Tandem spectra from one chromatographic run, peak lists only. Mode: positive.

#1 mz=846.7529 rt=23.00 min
{"mz": [339.342, 517.582, 547.521, 549.435, 551.613, 573.560, 575.494, 577.454, 601.245, 603.663, 605.654, 811.439, 829.424, 830.093], "intensity": [6, 8, 5, 71, 8, 77, 100, 32, 17, 13, 19, 3, 39, 6]}

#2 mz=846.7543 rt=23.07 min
{"mz": [261.099, 313.361, 547.305, 549.424, 551.509, 572.944, 573.468, 575.441, 577.488, 601.402, 603.529, 811.599, 829.484, 830.018], "intensity": [3, 4, 15, 46, 18, 5, 100, 64, 23, 16, 4, 18, 57, 4]}

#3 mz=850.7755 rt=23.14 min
{"mz": [549.412, 550.466, 551.485, 552.454, 553.471, 575.487, 576.447, 577.461, 578.473, 604.436, 832.474], "intensity": [8, 17, 22, 36, 3, 47, 100, 19, 18, 3, 11]}

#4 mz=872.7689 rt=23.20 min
{"mz": [243.264, 245.185, 461.183, 543.056, 547.301, 559.873, 573.417, 575.380, 577.525, 597.504, 599.384, 601.459, 615.433, 855.606], "intensity": [4, 4, 6, 3, 3, 7, 17, 20, 13, 3, 42, 7, 3, 100]}

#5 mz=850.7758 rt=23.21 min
{"mz": [263.121, 313.236, 549.415, 550.474, 551.535, 552.460, 553.541, 575.432, 576.404, 577.471, 578.449, 579.488, 604.459, 832.562], "intensity": [2, 2, 9, 16, 18, 33, 3, 39, 100, 19, 18, 2, 3, 12]}

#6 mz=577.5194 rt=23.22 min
{"mz": [134.950, 136.969, 148.997, 150.981, 163.178, 165.156, 239.037, 247.156, 265.190, 313.216, 319.205, 320.223, 321.272, 503.426], "intensity": [13, 9, 15, 11, 9, 6, 25, 29, 100, 23, 8, 12, 16, 16]}

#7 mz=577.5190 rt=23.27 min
{"mz": [134.925, 148.963, 150.961, 162.998, 239.054, 247.159, 263.122, 264.114, 265.184, 313.192, 319.168, 320.217, 321.255, 503.541], "intensity": [8, 12, 8, 8, 31, 27, 11, 9, 100, 21, 8, 18, 17, 17]}

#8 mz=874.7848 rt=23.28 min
{"mz": [313.220, 575.467, 577.436, 601.436, 603.412, 839.614, 857.108, 857.687], "intensity": [2, 65, 52, 100, 7, 8, 12, 40]}

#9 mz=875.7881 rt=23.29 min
{"mz": [313.226, 575.457, 576.537, 577.440, 578.457, 601.456, 602.447, 603.495, 839.672, 857.572, 858.515], "intensity": [2, 68, 3, 53, 2, 100, 4, 8, 8, 49, 5]}

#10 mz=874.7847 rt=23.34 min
{"mz": [313.214, 575.465, 577.438, 601.463, 603.456, 839.641, 856.551, 857.567], "intensity": [2, 69, 51, 100, 7, 7, 2, 46]}

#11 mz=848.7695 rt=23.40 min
{"mz": [263.146, 549.404, 551.435, 575.441, 577.453, 603.433, 831.471], "intensity": [2, 17, 37, 100, 21, 3, 8]}

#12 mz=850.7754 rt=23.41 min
{"mz": [549.480, 550.491, 551.522, 552.454, 553.469, 575.500, 576.446, 577.475, 578.460, 604.507, 832.501], "intensity": [9, 17, 20, 37, 3, 46, 100, 18, 19, 3, 11]}

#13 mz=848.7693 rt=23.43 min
{"mz": [313.198, 549.412, 551.413, 574.926, 575.450, 577.443, 603.470, 831.549], "intensity": [3, 18, 37, 4, 100, 19, 3, 8]}

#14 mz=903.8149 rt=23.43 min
{"mz": [341.329, 578.491, 599.406, 600.584, 601.374, 602.526, 603.498, 604.522, 605.532, 606.486, 630.624, 868.725, 886.644, 887.195], "intensity": [3, 3, 4, 3, 10, 48, 92, 75, 31, 13, 3, 15, 100, 4]}

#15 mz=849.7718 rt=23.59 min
{"mz": [263.109, 313.254, 549.470, 550.467, 551.454, 552.448, 574.955, 575.478, 576.432, 577.462, 578.502, 603.438, 831.530, 832.654], "intensity": [2, 3, 16, 7, 37, 20, 3, 100, 54, 17, 7, 2, 5, 4]}

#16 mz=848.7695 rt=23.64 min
{"mz": [313.227, 549.403, 551.397, 575.474, 577.401, 603.448, 831.422], "intensity": [2, 15, 39, 100, 17, 3, 7]}

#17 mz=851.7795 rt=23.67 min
{"mz": [496.224, 549.399, 551.479, 552.401, 553.433, 554.639, 575.238, 576.491, 577.534, 578.445, 579.500, 580.658, 605.656, 834.707], "intensity": [2, 4, 20, 30, 25, 13, 4, 25, 78, 100, 8, 6, 2, 11]}

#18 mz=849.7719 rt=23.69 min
{"mz": [263.169, 313.285, 549.458, 550.493, 551.443, 552.438, 575.447, 576.467, 577.445, 578.441, 831.460, 832.602], "intensity": [3, 3, 11, 6, 39, 13, 100, 41, 17, 5, 5, 3]}

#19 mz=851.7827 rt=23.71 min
{"mz": [550.520, 551.480, 552.438, 553.518, 554.447, 575.476, 576.574, 577.464, 578.465, 579.449, 580.539, 605.568, 834.549], "intensity": [4, 27, 43, 12, 9, 5, 25, 80, 100, 10, 5, 2, 9]}

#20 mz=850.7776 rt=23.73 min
{"mz": [313.254, 549.457, 550.461, 551.425, 552.455, 553.470, 575.446, 576.451, 577.437, 578.486, 579.430, 832.542, 833.497], "intensity": [3, 4, 13, 39, 22, 14, 23, 74, 100, 11, 6, 2, 12]}

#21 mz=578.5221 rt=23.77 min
{"mz": [134.994, 149.014, 163.026, 164.984, 239.065, 240.036, 247.157, 248.182, 265.159, 266.148, 313.206, 314.204, 321.253, 503.392], "intensity": [11, 14, 7, 8, 32, 9, 27, 9, 100, 31, 18, 8, 17, 11]}

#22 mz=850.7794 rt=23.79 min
{"mz": [549.441, 550.436, 551.455, 552.469, 553.477, 575.525, 576.476, 577.444, 578.476, 579.414, 832.495, 833.508], "intensity": [5, 7, 39, 27, 10, 26, 67, 100, 12, 6, 3, 8]}

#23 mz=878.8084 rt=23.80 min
{"mz": [576.389, 577.464, 578.480, 579.456, 580.435, 581.523, 602.601, 603.484, 604.476, 605.491, 607.543, 843.600, 860.769, 861.565], "intensity": [8, 45, 96, 100, 13, 9, 4, 21, 64, 85, 3, 3, 3, 55]}

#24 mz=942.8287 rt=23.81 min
{"mz": [264.194, 500.593, 576.550, 578.631, 592.636, 602.556, 614.681, 634.873, 645.501, 657.727, 896.755, 914.814, 925.695], "intensity": [18, 10, 20, 48, 4, 18, 30, 9, 13, 4, 100, 18, 32]}

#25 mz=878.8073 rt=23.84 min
{"mz": [575.487, 576.563, 577.504, 578.467, 579.488, 580.541, 581.580, 602.460, 603.492, 604.493, 605.484, 860.511, 861.483], "intensity": [5, 10, 55, 100, 57, 9, 4, 2, 28, 73, 39, 16, 25]}

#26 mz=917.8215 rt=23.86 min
{"mz": [339.404, 533.139, 597.675, 602.760, 603.672, 604.516, 617.413, 618.566, 619.549, 620.639, 664.510, 871.955, 882.674, 900.904], "intensity": [12, 13, 14, 32, 38, 70, 60, 67, 88, 36, 13, 19, 18, 100]}

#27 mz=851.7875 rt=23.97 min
{"mz": [551.472, 552.401, 577.470, 578.444, 834.541], "intensity": [27, 34, 76, 100, 8]}

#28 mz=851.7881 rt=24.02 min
{"mz": [551.502, 552.423, 577.434, 578.426, 833.579, 834.684], "intensity": [32, 32, 79, 100, 4, 6]}

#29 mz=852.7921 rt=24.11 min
{"mz": [551.474, 552.442, 553.443, 577.437, 578.481, 579.484, 834.512], "intensity": [18, 30, 4, 41, 100, 9, 7]}

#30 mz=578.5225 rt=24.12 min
{"mz": [135.009, 149.023, 151.004, 239.101, 240.153, 247.136, 248.161, 265.171, 266.183, 313.209, 314.251, 321.227, 503.426, 504.461], "intensity": [13, 12, 9, 32, 9, 29, 9, 100, 35, 16, 8, 14, 10, 9]}

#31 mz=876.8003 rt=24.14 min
{"mz": [575.453, 576.529, 577.429, 578.444, 579.490, 601.480, 602.486, 603.442, 605.477, 858.658, 859.554], "intensity": [10, 4, 100, 2, 7, 2, 5, 66, 2, 4, 18]}

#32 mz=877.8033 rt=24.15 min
{"mz": [575.458, 576.710, 577.435, 578.439, 579.496, 602.934, 603.495, 604.472, 859.496, 860.642], "intensity": [8, 2, 100, 8, 6, 5, 60, 7, 15, 3]}

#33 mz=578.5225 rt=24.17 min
{"mz": [134.996, 149.004, 239.040, 240.016, 247.146, 248.188, 265.160, 266.182, 313.208, 314.214, 321.246, 322.225, 503.423, 504.433], "intensity": [13, 12, 36, 9, 29, 9, 100, 33, 21, 9, 16, 8, 8, 9]}

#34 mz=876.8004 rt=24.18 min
{"mz": [575.472, 576.493, 577.429, 578.454, 579.439, 601.517, 602.472, 603.464, 858.686, 859.545], "intensity": [10, 4, 100, 3, 6, 2, 4, 66, 4, 18]}

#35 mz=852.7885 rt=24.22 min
{"mz": [551.471, 552.469, 553.474, 577.438, 578.461, 579.478, 834.473], "intensity": [19, 32, 3, 44, 100, 10, 8]}

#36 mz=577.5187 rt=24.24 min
{"mz": [134.996, 136.930, 149.016, 151.020, 153.099, 162.988, 165.016, 221.256, 239.032, 247.146, 265.166, 313.291, 321.211, 503.539], "intensity": [11, 5, 14, 7, 3, 4, 10, 3, 30, 28, 100, 25, 17, 13]}

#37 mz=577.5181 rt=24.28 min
{"mz": [134.965, 136.972, 149.046, 150.988, 163.117, 165.053, 177.152, 191.079, 239.118, 247.181, 265.157, 313.194, 321.255, 503.465], "intensity": [12, 4, 10, 9, 5, 7, 4, 3, 27, 29, 100, 22, 12, 13]}

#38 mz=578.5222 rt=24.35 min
{"mz": [134.975, 149.119, 150.996, 239.056, 240.051, 247.173, 248.164, 265.150, 266.193, 313.217, 314.196, 321.232, 503.434, 504.391], "intensity": [12, 14, 9, 35, 12, 31, 11, 100, 37, 17, 9, 15, 10, 10]}

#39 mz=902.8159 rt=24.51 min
{"mz": [575.456, 601.463, 602.668, 603.452, 605.481, 629.475, 867.576, 884.724, 885.576], "intensity": [4, 23, 4, 100, 14, 7, 3, 3, 24]}

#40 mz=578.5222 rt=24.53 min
{"mz": [134.969, 149.009, 150.968, 239.032, 240.029, 247.202, 248.159, 265.143, 266.138, 313.193, 314.191, 321.210, 503.367, 504.409], "intensity": [13, 10, 7, 29, 9, 26, 8, 100, 30, 19, 8, 14, 11, 8]}

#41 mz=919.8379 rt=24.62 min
{"mz": [552.701, 578.646, 579.581, 599.546, 604.631, 619.545, 620.570, 622.950, 623.727, 637.590, 663.401, 873.652, 901.930, 902.758], "intensity": [19, 48, 49, 18, 26, 100, 32, 30, 16, 31, 32, 55, 25, 25]}

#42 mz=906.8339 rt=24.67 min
{"mz": [577.526, 578.453, 603.387, 604.462, 605.475, 606.484, 607.608, 609.611, 623.473, 624.389, 626.627, 632.499, 633.551, 889.464], "intensity": [8, 20, 11, 30, 70, 100, 66, 16, 20, 48, 10, 13, 25, 19]}

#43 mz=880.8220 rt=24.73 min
{"mz": [577.425, 578.426, 579.494, 580.583, 581.527, 597.458, 598.419, 600.460, 605.448, 606.502, 607.540, 623.445, 624.536, 863.688], "intensity": [20, 76, 100, 64, 47, 22, 37, 38, 26, 77, 97, 28, 65, 21]}

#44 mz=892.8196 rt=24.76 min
{"mz": [576.528, 577.437, 578.499, 579.578, 591.439, 592.487, 593.512, 594.577, 604.515, 605.481, 618.485, 619.451, 874.698, 875.508], "intensity": [24, 34, 27, 27, 39, 100, 71, 18, 48, 32, 46, 40, 18, 25]}

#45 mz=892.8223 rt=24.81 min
{"mz": [576.411, 577.447, 578.547, 579.570, 591.494, 592.499, 593.512, 594.533, 603.557, 604.475, 605.519, 618.471, 619.576, 875.690], "intensity": [17, 27, 27, 17, 34, 100, 77, 25, 16, 58, 37, 50, 43, 27]}

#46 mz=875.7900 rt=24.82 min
{"mz": [575.453, 576.323, 576.833, 577.678, 578.519, 579.890, 594.768, 601.519, 602.443, 604.354, 606.532, 840.644, 857.426, 858.689], "intensity": [80, 31, 19, 33, 70, 6, 10, 48, 43, 40, 13, 20, 11, 100]}

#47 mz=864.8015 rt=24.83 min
{"mz": [549.593, 551.401, 563.579, 565.583, 576.192, 577.382, 578.872, 579.628, 585.767, 591.480, 593.661, 608.360, 619.493, 847.753], "intensity": [5, 19, 8, 83, 11, 79, 5, 33, 5, 100, 10, 5, 5, 9]}

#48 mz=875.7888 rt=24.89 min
{"mz": [378.368, 575.517, 576.444, 577.631, 578.548, 601.360, 602.463, 604.545, 605.599, 606.632, 660.635, 760.918, 840.619, 858.648], "intensity": [9, 25, 68, 35, 80, 29, 100, 41, 32, 14, 9, 9, 39, 63]}

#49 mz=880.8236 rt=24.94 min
{"mz": [552.462, 577.479, 578.484, 579.527, 580.471, 581.483, 597.395, 599.440, 604.509, 605.553, 606.509, 607.482, 623.480, 862.542], "intensity": [4, 48, 94, 40, 62, 4, 5, 4, 3, 49, 100, 7, 5, 17]}

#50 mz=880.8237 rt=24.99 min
{"mz": [551.430, 552.464, 577.476, 578.493, 579.514, 580.478, 581.479, 597.396, 604.839, 605.533, 606.486, 607.485, 623.462, 862.605], "intensity": [3, 5, 49, 95, 45, 59, 9, 4, 4, 44, 100, 13, 5, 16]}

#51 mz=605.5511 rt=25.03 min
{"mz": [149.037, 163.038, 247.159, 265.169, 266.195, 267.217, 275.213, 293.149, 321.270, 339.223, 340.285, 341.277, 530.481, 531.499], "intensity": [10, 8, 31, 100, 28, 16, 8, 18, 20, 9, 10, 17, 8, 13]}

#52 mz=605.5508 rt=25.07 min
{"mz": [149.015, 150.978, 163.029, 165.007, 247.180, 248.232, 265.173, 266.174, 267.097, 293.151, 321.219, 340.287, 341.253, 531.467], "intensity": [14, 7, 7, 9, 30, 7, 100, 26, 19, 19, 14, 8, 18, 14]}

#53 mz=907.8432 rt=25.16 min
{"mz": [578.431, 579.492, 603.445, 604.512, 605.538, 606.539, 607.468, 608.489, 623.589, 625.427, 632.555, 633.551, 634.494, 890.567], "intensity": [28, 33, 20, 26, 69, 100, 85, 73, 15, 73, 17, 33, 30, 45]}

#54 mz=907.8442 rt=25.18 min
{"mz": [577.458, 578.530, 579.474, 604.493, 605.493, 606.517, 607.530, 608.472, 625.458, 632.492, 633.491, 634.512, 889.688, 890.586], "intensity": [21, 24, 31, 45, 79, 94, 100, 38, 36, 21, 38, 19, 22, 16]}

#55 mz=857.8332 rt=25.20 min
{"mz": [264.216, 542.440, 551.475, 556.509, 573.534, 579.546, 584.495, 600.427, 601.443, 640.464], "intensity": [2, 100, 3, 15, 4, 4, 80, 3, 16, 16]}

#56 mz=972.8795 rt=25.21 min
{"mz": [576.481, 578.502, 603.414, 604.476, 605.549, 606.584, 631.536, 632.580, 661.427, 688.476, 716.678, 926.688, 944.518, 945.053], "intensity": [6, 13, 22, 32, 34, 62, 17, 17, 7, 5, 5, 100, 23, 6]}

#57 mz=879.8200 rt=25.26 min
{"mz": [551.454, 577.425, 578.500, 579.493, 580.473, 605.513, 606.525, 861.553, 862.539], "intensity": [5, 96, 15, 64, 8, 100, 12, 10, 3]}

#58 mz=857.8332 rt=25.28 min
{"mz": [542.421, 551.494, 556.622, 573.469, 579.641, 584.453, 601.501, 640.687], "intensity": [100, 3, 16, 7, 5, 84, 21, 16]}

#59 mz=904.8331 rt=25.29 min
{"mz": [575.486, 577.445, 602.487, 603.483, 604.520, 605.476, 607.501, 631.473, 886.603, 887.584], "intensity": [11, 29, 2, 60, 9, 100, 10, 34, 4, 19]}

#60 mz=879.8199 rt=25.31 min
{"mz": [551.476, 577.454, 578.491, 579.502, 580.476, 604.467, 605.512, 606.499, 861.495, 862.558], "intensity": [5, 93, 14, 62, 8, 2, 100, 13, 11, 3]}

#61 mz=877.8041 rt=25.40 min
{"mz": [575.444, 576.421, 577.406, 578.479, 579.512, 580.627, 602.675, 603.429, 604.476, 860.501], "intensity": [5, 9, 48, 100, 3, 3, 2, 28, 67, 29]}

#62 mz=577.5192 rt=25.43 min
{"mz": [134.978, 137.071, 148.965, 150.961, 163.041, 164.994, 177.007, 221.050, 239.051, 247.132, 265.198, 313.282, 321.216, 503.423], "intensity": [12, 6, 9, 7, 7, 9, 3, 4, 32, 27, 100, 25, 16, 13]}

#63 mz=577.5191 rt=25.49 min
{"mz": [134.987, 136.959, 148.975, 150.998, 153.011, 162.973, 164.996, 221.113, 239.020, 247.147, 265.199, 313.198, 321.168, 503.358], "intensity": [10, 7, 11, 6, 4, 8, 8, 4, 32, 25, 100, 21, 14, 15]}

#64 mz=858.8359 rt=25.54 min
{"mz": [542.015, 542.517, 543.476, 556.509, 557.470, 573.365, 580.658, 584.486, 585.532, 601.439, 602.538, 640.612, 641.675], "intensity": [6, 100, 84, 13, 11, 3, 2, 61, 60, 10, 9, 15, 22]}

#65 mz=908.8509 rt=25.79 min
{"mz": [577.470, 578.486, 579.482, 580.444, 605.578, 606.532, 607.547, 608.530, 625.504, 626.436, 633.437, 634.510, 635.634, 890.589], "intensity": [44, 74, 16, 11, 47, 87, 49, 74, 36, 21, 40, 100, 10, 21]}

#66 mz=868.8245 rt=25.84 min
{"mz": [579.487, 580.456, 581.480], "intensity": [41, 100, 25]}

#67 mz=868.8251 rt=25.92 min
{"mz": [579.513, 580.515, 581.505], "intensity": [43, 100, 39]}

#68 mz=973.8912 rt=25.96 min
{"mz": [575.483, 601.455, 602.499, 603.428, 645.655, 672.609, 673.606, 674.585, 675.528, 676.716, 927.649, 937.752, 955.687, 956.698], "intensity": [12, 76, 20, 49, 11, 19, 100, 42, 55, 22, 20, 12, 92, 38]}

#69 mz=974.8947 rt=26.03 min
{"mz": [601.585, 602.563, 603.552, 604.614, 605.488, 606.611, 673.654, 674.535, 675.590, 677.637, 928.256, 928.784, 956.869, 957.786], "intensity": [41, 52, 55, 25, 34, 19, 26, 65, 100, 32, 24, 36, 19, 83]}

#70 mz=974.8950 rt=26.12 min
{"mz": [577.503, 578.384, 602.547, 603.612, 604.556, 605.474, 606.648, 674.533, 675.638, 676.579, 677.667, 928.553, 939.629, 957.723], "intensity": [16, 20, 53, 42, 20, 23, 19, 74, 100, 16, 21, 38, 23, 86]}

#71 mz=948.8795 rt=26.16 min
{"mz": [576.462, 578.532, 579.550, 603.535, 604.668, 619.524, 647.580, 648.529, 649.622, 650.595, 651.575, 674.558, 675.574, 931.820], "intensity": [24, 23, 25, 50, 36, 30, 28, 70, 100, 27, 37, 40, 32, 48]}

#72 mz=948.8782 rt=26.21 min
{"mz": [575.496, 576.554, 603.439, 604.552, 605.552, 632.538, 647.545, 648.568, 649.640, 650.603, 651.538, 674.650, 675.620, 931.813], "intensity": [28, 32, 48, 49, 52, 29, 34, 86, 100, 42, 48, 64, 66, 74]}

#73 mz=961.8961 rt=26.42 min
{"mz": [575.388, 576.452, 577.506, 578.453, 603.514, 604.452, 660.540, 661.620, 662.579, 663.535, 687.600, 688.518, 943.794, 944.680], "intensity": [32, 29, 52, 32, 55, 54, 35, 100, 94, 36, 78, 96, 46, 68]}

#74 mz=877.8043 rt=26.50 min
{"mz": [575.456, 576.532, 577.472, 578.461, 579.478, 580.455, 595.549, 597.428, 602.439, 603.488, 604.488, 621.464, 859.574, 860.551], "intensity": [8, 11, 100, 100, 9, 5, 2, 8, 5, 61, 62, 4, 12, 30]}

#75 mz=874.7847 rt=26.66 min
{"mz": [313.232, 575.438, 576.316, 577.403, 601.433, 603.499, 839.568, 857.573], "intensity": [2, 76, 4, 56, 100, 7, 15, 54]}

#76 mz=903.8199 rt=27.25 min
{"mz": [310.317, 565.409, 590.762, 593.586, 599.479, 601.548, 603.733, 604.583, 621.456, 623.452, 625.536, 793.769, 835.827, 886.501], "intensity": [5, 4, 4, 4, 8, 12, 9, 14, 65, 100, 8, 4, 8, 6]}

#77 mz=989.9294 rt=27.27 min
{"mz": [264.324, 602.690, 603.541, 604.550, 606.140, 688.569, 689.642, 690.678, 692.497, 707.629, 716.859, 914.415, 972.616, 974.228], "intensity": [22, 19, 100, 30, 20, 56, 42, 42, 14, 27, 16, 19, 100, 20]}

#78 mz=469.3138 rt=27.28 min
{"mz": [299.179, 325.197, 333.723, 384.015, 395.749, 400.897, 402.117, 409.944, 423.338, 426.050, 433.139, 450.928, 451.754, 452.509], "intensity": [15, 59, 11, 12, 11, 100, 24, 20, 28, 12, 10, 73, 30, 21]}

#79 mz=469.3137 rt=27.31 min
{"mz": [299.129, 325.139, 342.910, 369.267, 383.989, 395.690, 400.963, 401.934, 410.048, 423.067, 427.914, 441.465, 451.083, 451.957], "intensity": [7, 32, 14, 9, 10, 7, 97, 14, 11, 14, 11, 6, 100, 40]}

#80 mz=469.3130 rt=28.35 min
{"mz": [256.822, 325.257, 333.036, 400.879, 401.873, 409.027, 410.207, 410.868, 422.933, 424.899, 425.955, 450.779, 451.415, 452.236], "intensity": [7, 41, 9, 100, 32, 11, 12, 12, 26, 17, 11, 37, 34, 11]}

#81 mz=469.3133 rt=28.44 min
{"mz": [189.079, 268.050, 325.035, 383.774, 386.995, 400.864, 401.848, 407.405, 410.965, 422.902, 423.834, 425.819, 451.040, 452.176], "intensity": [7, 5, 35, 5, 5, 100, 11, 6, 28, 31, 12, 6, 68, 31]}

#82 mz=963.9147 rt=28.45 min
{"mz": [347.364, 577.397, 578.442, 579.001, 606.727, 663.536, 664.645, 690.647, 895.994, 904.000, 917.315, 918.545, 935.774], "intensity": [6, 44, 84, 24, 5, 33, 79, 100, 18, 5, 11, 6, 18]}

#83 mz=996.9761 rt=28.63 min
{"mz": [666.143, 666.649, 667.567, 668.530, 669.680, 979.747], "intensity": [5, 48, 100, 8, 18, 9]}

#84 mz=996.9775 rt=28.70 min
{"mz": [666.686, 667.587, 668.605, 669.568, 979.448, 980.138], "intensity": [70, 100, 14, 25, 7, 4]}

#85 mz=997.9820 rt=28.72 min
{"mz": [666.661, 667.626, 668.578, 669.624, 670.657, 979.622, 980.766], "intensity": [21, 100, 97, 19, 29, 2, 13]}

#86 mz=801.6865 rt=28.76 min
{"mz": [184.001, 589.182, 733.778, 741.140, 748.681, 755.909, 783.459], "intensity": [100, 4, 7, 6, 12, 2, 24]}

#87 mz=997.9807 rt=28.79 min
{"mz": [666.599, 667.600, 668.578, 669.575, 670.677, 980.782], "intensity": [24, 83, 100, 18, 17, 15]}

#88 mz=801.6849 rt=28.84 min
{"mz": [184.089, 531.868, 660.636, 732.643, 733.409, 741.455, 755.317, 757.182, 783.540], "intensity": [100, 10, 5, 15, 13, 3, 7, 3, 14]}

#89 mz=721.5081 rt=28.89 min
{"mz": [283.322, 284.310, 285.311, 602.818, 650.003, 652.777, 653.551, 660.595, 671.636, 674.603, 681.091, 689.682, 693.455, 703.586], "intensity": [31, 13, 10, 4, 16, 100, 14, 14, 4, 30, 6, 12, 5, 15]}

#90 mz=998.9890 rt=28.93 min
{"mz": [420.858, 666.772, 667.509, 668.580, 669.564, 670.633, 671.680, 930.644, 938.637, 981.845], "intensity": [2, 10, 36, 100, 96, 14, 17, 3, 3, 13]}

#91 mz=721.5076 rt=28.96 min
{"mz": [270.182, 297.364, 397.415, 437.404, 463.182, 633.861, 637.000, 652.860, 661.675, 674.876, 703.273], "intensity": [5, 5, 13, 11, 4, 10, 5, 100, 16, 30, 5]}

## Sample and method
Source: Mus musculus
MS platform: LTQ-FT Thermo Scientific
Treatment: fasted, normal chow diet
Method: TG positive mode LC-MS, LTQ ion trap
Genotype: wild type
Material: hepatocyte lipid droplets
Data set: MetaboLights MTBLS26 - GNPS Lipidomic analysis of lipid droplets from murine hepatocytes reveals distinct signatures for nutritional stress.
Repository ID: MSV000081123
